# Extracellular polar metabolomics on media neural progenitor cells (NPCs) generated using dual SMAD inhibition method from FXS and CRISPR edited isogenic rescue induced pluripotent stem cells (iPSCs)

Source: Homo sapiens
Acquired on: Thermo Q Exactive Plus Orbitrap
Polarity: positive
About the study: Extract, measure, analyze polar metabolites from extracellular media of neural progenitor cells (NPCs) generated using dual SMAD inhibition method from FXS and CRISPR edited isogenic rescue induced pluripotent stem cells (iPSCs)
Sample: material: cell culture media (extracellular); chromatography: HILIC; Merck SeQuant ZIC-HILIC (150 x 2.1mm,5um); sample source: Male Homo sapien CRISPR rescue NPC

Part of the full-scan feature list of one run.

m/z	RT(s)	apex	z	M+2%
126.103	848	3.2e5	-	-
170.117	848	3.8e4	-	-
102.013	848	3.7e4	-	-
128.107	850	5.0e4	-	-
122.077	850	4.6e4	-	-
272.185	851	5.1e4	-	-
157.028	851	3.9e4	-	-
198.079	851	3.9e4	-	-
168.069	853	3.5e5	-	-
123.060	853	4.9e4	-	-
73.077	853	4.5e4	-	-
124.112	853	4.4e4	-	-
122.086	853	4.4e4	-	-
175.090	853	3.1e4	-	-
326.228	853	3.0e4	-	-
192.138	854	5.7e4	-	-
215.102	854	4.6e4	-	-
186.076	854	4.2e4	-	-
197.008	854	3.7e4	-	-
130.134	854	3.4e4	-	-
192.098	854	3.2e4	-	-
209.092	856	3.4e4	-	-
250.093	857	6.8e4	-	-
152.107	857	4.4e4	-	-
163.144	857	4.0e4	-	-
135.080	857	2.8e4	-	-
179.118	859	6.0e4	-	-
123.060	859	4.5e4	-	-
130.123	859	3.5e4	-	-
126.103	860	3.0e5	-	-
118.082	860	7.8e4	-	-
105.099	860	7.7e4	-	-
168.102	860	4.6e4	-	-
127.050	860	3.7e4	-	-
293.934	860	3.7e4	-	-
97.084	860	3.6e4	-	-
162.102	860	3.6e4	-	-
192.102	860	3.4e4	-	-
128.143	861	4.1e4	-	-
178.086	861	3.3e4	-	-
365.206	863	3.6e4	-	-
352.971	863	3.4e4	-	-
210.133	863	3.2e4	-	-
145.019	863	3.1e4	-	-
114.105	864	3.2e4	-	-
277.061	866	1.0e5	-	-
200.092	866	3.8e4	-	-
133.133	866	3.6e4	-	-
162.929	866	2.8e4	-	-
88.079	867	9.7e4	-	-
205.086	867	3.5e4	-	-
123.060	869	4.8e4	-	-
117.139	869	4.1e4	-	-
148.087	869	3.5e4	-	-
279.101	869	3.4e4	-	-
206.102	869	3.2e4	-	-
375.013	870	4.1e4	-	-
278.247	870	3.8e4	-	-
73.077	872	6.0e4	-	-
172.112	872	3.8e4	-	-
234.185	872	3.1e4	-	-
155.982	873	3.6e4	-	-
100.025	873	3.3e4	-	-
140.959	873	3.1e4	-	-
91.054	875	8.2e4	-	-
172.169	875	4.5e4	-	-
148.060	875	4.0e4	-	-
160.116	875	3.7e4	-	-
90.080	876	4.1e4	-	-
360.149	876	3.4e4	-	-
150.027	877	4.0e4	-	-
174.112	877	3.8e4	-	-
123.060	879	4.9e4	-	-
193.097	880	4.9e4	-	-
122.086	880	4.7e4	-	-
188.129	880	3.3e4	-	-
107.107	880	3.2e4	-	-
75.058	882	5.0e4	-	-
194.093	882	4.2e4	-	-
180.138	883	5.1e4	-	-
208.165	883	4.3e4	-	-
116.002	883	3.5e4	-	-
164.070	885	3.9e4	-	-
122.060	885	3.9e4	-	-
313.933	885	3.7e4	-	-
164.107	885	3.7e4	-	-
122.096	886	4.6e4	-	-
192.098	886	4.5e4	-	-
171.076	886	4.2e4	-	-
152.107	886	3.7e4	-	-
174.149	886	3.6e4	-	-
105.106	888	7.0e4	-	-
175.090	888	3.8e4	-	-
97.084	888	3.5e4	-	-
240.142	888	3.3e4	-	-
352.921	888	3.2e4	-	-
140.997	889	3.7e4	-	-
149.060	889	3.3e4	-	-
212.139	892	8.3e4	-	-
118.082	892	7.2e4	-	-
121.076	892	5.3e4	-	-
95.086	892	4.8e4	-	-
453.902	892	4.5e4	-	-
201.159	892	4.0e4	-	-
175.108	892	3.2e4	-	-
126.103	893	3.1e5	-	-
313.175	893	4.3e4	-	-
200.092	893	3.7e4	-	-
113.090	893	2.9e4	-	-
91.055	895	1.1e5	-	-
157.028	895	3.6e4	-	-
81.070	895	3.5e4	-	-
179.081	896	4.2e4	-	-
128.082	896	3.8e4	-	-
400.243	896	3.6e4	-	-
429.278	896	2.8e4	-	-
127.050	898	5.4e4	-	-
164.070	898	4.6e4	-	-
128.143	898	4.1e4	-	-
278.903	898	3.9e4	-	-
147.055	898	3.6e4	-	-
126.103	899	3.1e5	-	-
158.117	899	5.6e4	-	-
293.934	899	4.9e4	-	-
171.138	899	3.6e4	-	-
140.021	899	3.5e4	-	-
100.025	899	3.4e4	-	-
123.060	901	5.0e4	-	-
206.067	901	4.9e4	-	-
163.075	901	4.2e4	-	-
370.981	901	3.8e4	-	-
313.933	901	3.5e4	-	-
198.079	902	4.7e4	-	-
122.086	902	4.2e4	-	-
150.055	902	3.6e4	-	-
278.995	903	4.5e4	-	-
186.112	903	3.8e4	-	-
173.201	903	3.4e4	-	-
114.105	903	3.3e4	-	-
250.176	905	5.1e4	-	-
248.196	905	3.8e4	-	-
130.134	905	2.9e4	-	-
277.061	906	7.0e4	-	-
130.123	906	4.7e4	-	-
117.139	906	4.5e4	-	-
453.902	906	3.4e4	-	-
197.008	908	3.8e4	-	-
152.107	908	3.7e4	-	-
135.080	908	2.9e4	-	-
113.060	909	3.8e4	-	-
90.080	909	3.4e4	-	-
210.133	909	2.9e4	-	-
263.207	909	2.7e4	-	-
250.051	911	9.3e4	-	-
191.081	911	4.4e4	-	-
126.102	912	2.9e5	-	-
102.013	912	4.4e4	-	-
157.028	912	4.0e4	-	-
120.024	914	4.7e4	-	-
208.165	914	4.0e4	-	-
147.084	914	3.6e4	-	-
208.133	914	3.5e4	-	-
176.118	915	3.7e4	-	-
338.908	915	3.5e4	-	-
173.165	915	3.5e4	-	-
123.079	915	3.4e4	-	-
186.076	916	4.8e4	-	-
414.877	916	4.4e4	-	-
177.095	916	4.0e4	-	-
127.050	916	3.5e4	-	-
121.076	916	3.3e4	-	-
105.106	918	7.1e4	-	-
115.050	918	4.5e4	-	-
178.035	918	3.9e4	-	-
157.061	918	3.7e4	-	-
136.067	918	3.5e4	-	-
126.102	919	2.9e5	-	-
352.971	921	4.1e4	-	-
147.055	921	3.8e4	-	-
213.094	924	3.4e4	-	-
126.102	925	2.8e5	-	-
150.091	925	4.9e4	-	-
250.093	925	4.4e4	-	-
118.092	925	4.2e4	-	-
240.142	927	3.9e4	-	-
143.048	927	3.3e4	-	-
225.144	928	5.0e4	-	-
257.113	928	4.6e4	-	-
370.981	928	4.4e4	-	-
142.142	928	4.0e4	-	-
140.997	928	3.9e4	-	-
197.008	928	3.8e4	-	-
142.134	928	3.8e4	-	-
400.244	928	3.4e4	-	-
365.206	928	3.3e4	-	-
118.082	930	7.8e4	-	-
97.029	930	4.9e4	-	-
182.129	930	4.3e4	-	-
313.175	930	3.9e4	-	-
136.056	930	3.8e4	-	-
152.082	930	3.7e4	-	-
280.162	930	3.2e4	-	-
155.982	930	3.2e4	-	-
91.055	931	1.1e5	-	-
123.051	931	5.7e4	-	-
112.039	931	4.2e4	-	-
126.128	931	4.2e4	-	-
195.134	931	3.7e4	-	-
154.122	931	3.3e4	-	-
203.006	932	7.5e4	-	-
206.102	932	4.2e4	-	-
278.994	932	4.0e4	-	-
210.133	932	3.8e4	-	-
178.086	932	3.6e4	-	-
205.118	932	3.3e4	-	-
180.138	934	4.5e4	-	-
316.950	934	4.0e4	-	-
122.060	934	3.9e4	-	-
248.196	934	3.9e4	-	-
100.040	934	3.7e4	-	-
105.115	934	3.0e4	-	-
150.027	935	4.3e4	-	-
191.081	935	3.6e4	-	-
210.123	935	3.5e4	-	-
157.028	938	4.6e4	-	-
74.099	938	4.6e4	-	-
174.112	938	3.8e4	-	-
352.921	940	4.2e4	-	-
73.077	940	3.6e4	-	-
147.983	940	3.4e4	-	-
240.142	940	3.1e4	-	-
175.090	941	4.4e4	-	-
123.079	941	3.4e4	-	-
88.083	943	3.2e4	-	-
123.060	944	5.0e4	-	-
212.104	944	3.8e4	-	-
184.097	944	3.3e4	-	-
414.876	945	4.1e4	-	-
126.103	947	3.1e5	-	-
122.086	947	4.3e4	-	-
148.060	947	3.8e4	-	-
90.080	947	3.7e4	-	-
142.142	947	3.6e4	-	-
149.060	947	3.5e4	-	-
250.994	947	3.2e4	-	-
168.102	948	4.6e4	-	-
453.902	948	4.3e4	-	-
400.244	951	4.1e4	-	-
147.092	951	3.1e4	-	-
192.138	953	4.3e4	-	-
149.096	953	3.9e4	-	-
194.093	954	4.4e4	-	-
167.106	954	4.0e4	-	-
164.107	954	3.5e4	-	-
233.914	956	6.0e4	-	-
163.144	956	4.8e4	-	-
97.084	956	4.1e4	-	-
235.913	957	4.5e4	-	-
128.082	957	4.1e4	-	-
198.112	957	3.5e4	-	-
126.103	958	3.1e5	-	-
195.088	958	3.5e4	-	-
174.112	958	3.4e4	-	-
278.902	958	3.2e4	-	-
177.095	958	3.2e4	-	-
179.139	958	2.9e4	-	-
103.956	960	5.3e4	-	-
383.217	960	5.1e4	-	-
130.134	960	3.9e4	-	-
185.128	960	3.6e4	-	-
193.097	961	4.7e4	-	-
206.102	961	4.7e4	-	-
399.013	961	4.6e4	-	-
194.129	961	4.4e4	-	-
313.175	961	4.3e4	-	-
180.138	961	4.2e4	-	-
170.117	961	3.3e4	-	-
192.098	961	3.2e4	-	-
126.102	963	3.0e5	-	-
91.055	964	1.0e5	-	-
123.060	964	5.9e4	-	-
122.086	964	4.0e4	-	-
147.983	964	3.5e4	-	-
273.960	964	3.2e4	-	-
279.101	966	4.5e4	-	-
128.143	966	4.2e4	-	-
314.268	966	3.6e4	-	-
365.206	967	4.0e4	-	-
316.189	967	3.3e4	-	-
205.086	969	4.2e4	-	-
145.049	969	4.2e4	-	-
71.069	970	4.5e4	-	-
429.278	970	4.1e4	-	-
107.070	970	4.0e4	-	-
186.112	970	3.6e4	-	-
215.157	971	4.9e4	-	-
153.091	971	4.6e4	-	-
250.994	971	3.7e4	-	-
192.102	971	3.4e4	-	-
90.080	973	3.2e4	-	-
240.142	974	4.3e4	-	-
117.066	974	3.5e4	-	-
142.142	974	3.3e4	-	-
125.060	974	2.9e4	-	-
200.092	976	4.6e4	-	-
213.094	976	4.2e4	-	-
164.107	976	3.7e4	-	-
352.971	977	4.6e4	-	-
182.129	977	4.6e4	-	-
157.028	980	3.5e4	-	-
312.944	980	2.9e4	-	-
149.096	983	4.6e4	-	-
